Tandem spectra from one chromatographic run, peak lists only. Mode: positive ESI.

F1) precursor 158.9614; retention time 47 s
strong (>30%): 100.0757
medium (5-30%): 146.9499 113.0804 100.0098 100.0489 142.0900 128.1069 140.0694 135.9465 128.9496 113.0958 141.0416 128.0708 118.0887 115.0438 97.0581 146.9707 141.0931

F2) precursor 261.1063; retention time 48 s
strong (>30%): 243.1389 149.0457 243.1023 171.1147 84.0424
medium (5-30%): 114.0603 126.0579 179.0046 244.1300 174.0814 203.0181 215.1062 218.9903 242.1546 132.1026 160.9975 183.0526 243.0141

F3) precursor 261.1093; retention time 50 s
strong (>30%): 261.1076
medium (5-30%): 197.1293 149.0814 192.0756 233.0733 171.1204 115.0500 197.0032 86.1069
weak (<5%): 115.0113 195.0886 198.1390 233.0989 244.0905 217.0424 159.0757

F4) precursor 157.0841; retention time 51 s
strong (>30%): 157.0822
weak (<5%): 117.8414

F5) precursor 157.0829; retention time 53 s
strong (>30%): 157.0818
medium (5-30%): 139.0694

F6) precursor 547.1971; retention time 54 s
strong (>30%): 337.1030
medium (5-30%): 338.1046 233.0757
weak (<5%): 207.1119

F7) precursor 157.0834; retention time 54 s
strong (>30%): 100.0804

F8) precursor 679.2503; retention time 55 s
strong (>30%): 365.1357 337.1036 366.1410
medium (5-30%): 338.1121 367.1372
weak (<5%): 365.0511 366.0848

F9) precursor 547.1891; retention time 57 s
strong (>30%): 337.1020
medium (5-30%): 338.1005 233.0806
weak (<5%): 233.0155 337.0056 149.0567 234.0813 306.1292 211.0420

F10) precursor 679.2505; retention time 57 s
strong (>30%): 365.1340 337.1053
medium (5-30%): 366.1372 338.1029
weak (<5%): 367.1384

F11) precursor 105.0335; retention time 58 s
strong (>30%): 105.0332
medium (5-30%): 105.0640

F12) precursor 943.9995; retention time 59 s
strong (>30%): 943.9864
medium (5-30%): 337.0675 440.2040 581.0223 385.0627 416.0124 337.1035 660.0414
weak (<5%): 234.0526 551.3558 597.1136 261.1234 816.7387 527.2184 488.1855 489.8717 922.0135 527.9326

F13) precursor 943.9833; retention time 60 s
strong (>30%): 943.9849
medium (5-30%): 233.0872 388.9796 657.9566 566.9540 271.0476 661.2034 320.0670 663.3499 904.8533
weak (<5%): 337.1036 608.9354 822.0330 665.0350 545.9426 900.7016

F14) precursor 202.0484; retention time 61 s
strong (>30%): 202.0499 184.9749
medium (5-30%): 105.0348 98.0897 193.0266 185.0819 169.0981

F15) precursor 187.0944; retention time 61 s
strong (>30%): 187.0929
medium (5-30%): 141.0857 168.0708 151.0404 169.1026

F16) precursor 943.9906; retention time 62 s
strong (>30%): 943.9888
medium (5-30%): 236.9628 514.6584 577.4879 330.9560 263.1615 338.0660 914.4617 577.1619 902.6007 337.0935 657.4050 826.9297 903.9888 437.1611 764.9760 852.9583 761.1916

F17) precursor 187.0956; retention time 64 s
strong (>30%): 187.0932
medium (5-30%): 169.0821 169.0592 128.0146 169.1215 163.1131 170.9533
weak (<5%): 141.0919

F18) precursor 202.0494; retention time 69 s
strong (>30%): 202.0501
medium (5-30%): 99.0187 123.1025 165.0734

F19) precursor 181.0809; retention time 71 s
strong (>30%): 181.0846 165.1060
medium (5-30%): 163.0749 135.1076 115.9825 105.0315 159.9214 159.9669 155.0907 129.1015 134.0943

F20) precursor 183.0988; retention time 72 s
strong (>30%): 183.0974
medium (5-30%): 165.1143 159.9772 170.0647 159.9563 126.0574 113.0611 149.9853 123.0694 141.9666 178.9675

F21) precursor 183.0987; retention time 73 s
strong (>30%): 183.0958
medium (5-30%): 159.9732 141.9649 166.0677 113.9583 121.0608 165.0929 159.9489
weak (<5%): 175.9859 166.0481 160.8977

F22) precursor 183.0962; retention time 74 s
strong (>30%): 183.0991
medium (5-30%): 159.9676 97.9717 177.9874
weak (<5%): 159.9413 131.9712 159.9091 165.1108

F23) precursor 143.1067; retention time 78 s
strong (>30%): 143.1049 125.0883
medium (5-30%): 107.0879 98.1077 97.0950 85.0623

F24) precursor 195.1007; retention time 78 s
strong (>30%): 195.1008
medium (5-30%): 97.9718

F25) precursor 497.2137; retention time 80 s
strong (>30%): 337.1041 338.1094
medium (5-30%): 337.0639 338.0773 336.9925 105.0345 365.1366 261.0937
weak (<5%): 163.0632 149.0609 337.0220 273.0283 259.0301 183.0845 255.0853

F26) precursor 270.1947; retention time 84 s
strong (>30%): 270.1917
medium (5-30%): 141.0538 247.0722 253.1478 184.1002 183.1517 98.0531 211.1353 223.2038 212.1225 224.1003 145.1196 213.1828 255.1312 211.1181
weak (<5%): 191.1800

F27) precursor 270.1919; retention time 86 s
strong (>30%): 270.1925
medium (5-30%): 211.1327 178.0784 212.0847 253.1481 188.0906 251.2021 211.0388 214.9844 231.0010 235.2091 177.1706 154.1042
weak (<5%): 218.0323

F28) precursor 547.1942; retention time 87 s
strong (>30%): 337.1043
medium (5-30%): 338.1074 233.0816 337.0624
weak (<5%): 234.0742

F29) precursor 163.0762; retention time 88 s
strong (>30%): 163.0727
medium (5-30%): 105.0327 145.0112

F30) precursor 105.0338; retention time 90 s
strong (>30%): 105.0316

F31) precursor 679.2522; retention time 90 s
strong (>30%): 365.1334 337.1023
medium (5-30%): 366.1413 367.1437 338.1123

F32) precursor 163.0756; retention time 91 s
strong (>30%): 163.0723
medium (5-30%): 105.0331
weak (<5%): 105.0102

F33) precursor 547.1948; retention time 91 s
strong (>30%): 337.1035
medium (5-30%): 338.1088 233.0741 337.0412

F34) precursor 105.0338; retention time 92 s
strong (>30%): 105.0343
medium (5-30%): 104.9974 105.0587 104.9130

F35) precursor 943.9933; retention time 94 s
strong (>30%): 943.9874
medium (5-30%): 843.9985 795.6930 319.9406 337.1120 605.1946 416.8036 427.0480
weak (<5%): 663.3333 545.9734 816.8895 941.3483 596.9976 487.0086 769.9974 903.0788 678.0000

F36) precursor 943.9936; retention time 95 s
strong (>30%): 944.0054
medium (5-30%): 717.0339 365.1347 387.1424 584.9628 707.0457 337.1026 433.0596
weak (<5%): 545.9326 796.9616 354.0824 178.0200 733.1275 527.0415 496.0439 677.9987 855.0742 377.8726

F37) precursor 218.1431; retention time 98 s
strong (>30%): 105.0181 181.0814 172.1256 200.1101 191.0554 201.1036 215.0145

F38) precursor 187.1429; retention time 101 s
strong (>30%): 187.1417
medium (5-30%): 144.1345 169.1375

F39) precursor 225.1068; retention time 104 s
strong (>30%): 225.1078 107.0515
medium (5-30%): 84.0616 149.0599 196.1073 76.0378 108.0574 207.0947 169.1147 163.0773 166.0916 137.0867 181.0885 209.1569 218.7698 105.0323 169.0407

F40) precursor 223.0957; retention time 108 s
strong (>30%): 107.0490 158.0315 153.0803 207.1026 215.1505 214.0915 164.0730 105.0271
medium (5-30%): 186.0529 165.0936 149.0645 204.0589

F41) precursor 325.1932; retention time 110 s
strong (>30%): 325.1945 272.9758
medium (5-30%): 231.9791 232.9741 229.0763 163.1471 166.0769 285.0605 226.9853 319.1258 323.1311 169.0800

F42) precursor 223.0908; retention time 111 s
strong (>30%): 186.0546 206.0851 206.1427 159.0912 105.0470 205.0516 159.0480 213.9877 199.0528 213.0625 166.1289 218.0603 189.0196 105.0672 158.0595 185.0417
medium (5-30%): 188.8033

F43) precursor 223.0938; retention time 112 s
strong (>30%): 223.0927
medium (5-30%): 158.0636 164.0707 186.0551 137.0357 207.1020 220.0625 86.0895 192.8842
weak (<5%): 152.1393 205.0634 181.1204 183.0242 187.0506 121.0605 204.0733 187.0826

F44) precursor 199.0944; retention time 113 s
strong (>30%): 199.0924
medium (5-30%): 181.1194 180.0587 125.1026 183.1073 181.0842 121.1009 105.0348 101.0628 182.0774 183.0804

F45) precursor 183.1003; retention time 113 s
strong (>30%): 183.0993
medium (5-30%): 166.0923 165.0710 164.9975 165.0887 159.9704 91.0543 99.0500 119.0866 93.0706 124.9565 125.0453 125.0609 137.0802 148.0694 95.0575 165.1340 156.1119

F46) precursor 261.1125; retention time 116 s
strong (>30%): 136.0781 226.1488 156.0714 98.0646 137.0928 255.3000 221.1333 243.1823 243.1240 243.1432 197.1138 184.0785 165.0831
medium (5-30%): 252.7765

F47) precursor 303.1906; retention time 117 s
strong (>30%): 303.1913 240.1608
medium (5-30%): 169.0760 198.1305 286.1719 189.0565 112.0782 298.0329 301.6779 171.0548 220.0427 285.1797 194.1517 125.0651 245.1294 288.0909 268.1162 225.1374

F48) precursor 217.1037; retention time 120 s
strong (>30%): 170.1536
medium (5-30%): 183.1123 215.0260 215.0072 115.0870 158.1160 215.1422 171.1265 113.0602 179.0033 182.1153 199.0806 144.0756 165.0784 199.1372 200.1521 197.0216 163.1504

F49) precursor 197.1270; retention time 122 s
strong (>30%): 197.1238
medium (5-30%): 179.0034 179.1283 170.1375
weak (<5%): 97.0598 181.1131 139.1182 169.1366 181.0869 105.0341 180.0984

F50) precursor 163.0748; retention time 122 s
strong (>30%): 163.0731
medium (5-30%): 105.0359 146.9281
weak (<5%): 149.9507

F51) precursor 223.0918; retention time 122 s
strong (>30%): 223.0912
medium (5-30%): 126.0244 106.0192 174.0265 182.9789 128.0458 166.0870 97.0678 219.0094

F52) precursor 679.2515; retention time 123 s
strong (>30%): 365.1332 337.1064 366.1379
medium (5-30%): 337.0535 338.1101
weak (<5%): 163.0706

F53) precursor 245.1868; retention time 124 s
strong (>30%): 186.1157 132.0217 175.1071 220.9769 198.9721 111.0877 100.0657 109.0912 171.0818 193.0810 235.0506 161.0281 187.1027 195.0620 132.0979 145.0848 186.0927 229.1291

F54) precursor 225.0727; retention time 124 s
strong (>30%): 151.0484 197.1555 197.1230 207.0977 208.1269 149.0528 206.1163 213.2142 154.1171 166.0809 179.1224 215.0167
medium (5-30%): 193.2161

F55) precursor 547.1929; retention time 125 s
strong (>30%): 337.1050
medium (5-30%): 338.1040 233.0774
weak (<5%): 339.1172 338.0546

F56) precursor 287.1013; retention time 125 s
strong (>30%): 285.1363 226.1541 110.0807 268.2234 271.1503 128.0824 158.0514 133.0528 227.1344 245.1884 285.0614 285.0876 130.0458 224.1025 229.0647 226.1055 144.0589 217.0219

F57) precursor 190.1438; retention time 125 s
strong (>30%): 190.1475 172.1355
medium (5-30%): 173.1369 181.0786 137.0983 149.1055 130.1077 160.0337 143.0930 160.0749

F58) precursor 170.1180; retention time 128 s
strong (>30%): 170.1149 163.1190 143.1102 141.0514 111.0449 125.0934 141.0934 153.0944 107.0881 125.0583 110.9867
medium (5-30%): 85.0245

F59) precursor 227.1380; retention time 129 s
strong (>30%): 227.1356
medium (5-30%): 149.0626
weak (<5%): 181.1398 211.0919 123.0864 114.0464 165.1307 211.0465 157.1379 209.0894 177.0441 199.1391 124.0445 105.0306 198.9345 163.9654 209.1397 210.1510

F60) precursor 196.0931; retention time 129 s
strong (>30%): 196.0970
medium (5-30%): 105.0338 179.0942 121.0988 104.8914 173.1413 129.0551 180.0759 129.0923 137.0568 152.0301 151.0453 123.0700 179.0683 160.9960

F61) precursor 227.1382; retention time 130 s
strong (>30%): 178.0693 210.0854 105.0327 212.1311 181.0494 193.1336 189.0891 183.0590 210.1451 168.1544 95.0524 191.1121 211.0908 177.0031 196.0989 101.0612 208.1371 115.0449

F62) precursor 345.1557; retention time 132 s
strong (>30%): 163.0743 345.1560 185.0825
medium (5-30%): 105.0322 164.0767 156.0747 110.0706 167.0941 133.0669 201.1217 343.2061 106.0333 327.0995
weak (<5%): 196.0943 246.1191 282.1860 134.0656 158.1260

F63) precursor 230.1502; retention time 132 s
strong (>30%): 230.1511
medium (5-30%): 132.1075 153.0904 161.0868 186.1454 110.1047 193.1083 213.1222 172.1384 211.1255 186.1217 168.1293 227.1750 106.0236 213.1060 212.1684 153.0485 213.0725

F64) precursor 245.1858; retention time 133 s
strong (>30%): 182.1512 153.0930 184.1301 132.1003 228.1576
medium (5-30%): 86.0996 183.1278 227.1030 203.0305 165.1464 160.1271 211.0803 179.1122 222.0791 215.9863 162.1863 116.0417 199.1698

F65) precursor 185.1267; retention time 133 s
strong (>30%): 185.1271
medium (5-30%): 140.0993 167.1079 139.0757 166.0979
weak (<5%): 167.0640 154.0409 144.1322 112.1126 169.0925 86.0875 154.0634 168.1095

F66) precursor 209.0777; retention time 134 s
strong (>30%): 149.0596 190.1189 105.0352 142.0513 195.0594 142.0840
medium (5-30%): 183.0776 192.0723 168.0763 162.1291

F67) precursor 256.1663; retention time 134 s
strong (>30%): 256.1640
medium (5-30%): 85.1050 238.1492 222.1157 165.0956 234.0605 151.0659 191.1509 239.1257 221.1137 179.0607 137.1353 201.1195 220.1392 238.2243 125.0674 160.9591 219.0553

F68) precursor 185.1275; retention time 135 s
strong (>30%): 185.1263
medium (5-30%): 153.0525 115.1007 154.0526 125.0566 139.0336 153.9483 170.0571 167.1053
weak (<5%): 169.0523 98.9776

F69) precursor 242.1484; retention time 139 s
strong (>30%): 242.1492
medium (5-30%): 197.1279 114.0676 221.0584 225.1258 128.0669 86.0992 195.0846 224.0941 167.0950 205.1259 132.0931 206.1488 175.0921 157.0813 228.1525 185.1054 198.1331

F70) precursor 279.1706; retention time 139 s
strong (>30%): 181.0541 188.0845 234.1335 216.1284 131.0641 93.0222 190.1139 129.9859 260.1588 252.9901 277.1649 231.1473 262.1194 225.1220 216.1531 174.0778 263.2396 234.1551

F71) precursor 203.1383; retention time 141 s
strong (>30%): 203.1386
medium (5-30%): 187.0965 112.0349 191.1739 87.0557 89.0343 158.0153 161.0997

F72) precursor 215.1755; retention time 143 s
strong (>30%): 215.1736
medium (5-30%): 198.0616 180.1030 196.1009 109.1004 181.0618 197.1199 150.0826 181.0927 111.1001 137.0654 170.1474

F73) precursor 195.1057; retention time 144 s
strong (>30%): 121.0733 177.0921 107.0396 169.1268 167.0904

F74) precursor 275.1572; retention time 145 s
strong (>30%): 259.1523 273.1763 112.0827 112.1117 219.1519 184.1075 258.1625 240.1451 273.1567 157.1036 115.0445 182.0967 213.1758 100.0788 215.0210 202.0620 97.0840 229.1028

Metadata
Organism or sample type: Homo sapiens
Mass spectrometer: maXis
Preparation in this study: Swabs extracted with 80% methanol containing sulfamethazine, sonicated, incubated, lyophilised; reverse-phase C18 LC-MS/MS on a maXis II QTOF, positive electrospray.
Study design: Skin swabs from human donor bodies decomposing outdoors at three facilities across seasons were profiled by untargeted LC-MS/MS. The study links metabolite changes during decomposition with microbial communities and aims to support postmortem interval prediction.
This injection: material: skin swab; extract: 80% methanol; treatment: decomposition of donor body outdoors; clinical group: deceased; method: reverse phase C18, positive ESI, maXis II
Dataset: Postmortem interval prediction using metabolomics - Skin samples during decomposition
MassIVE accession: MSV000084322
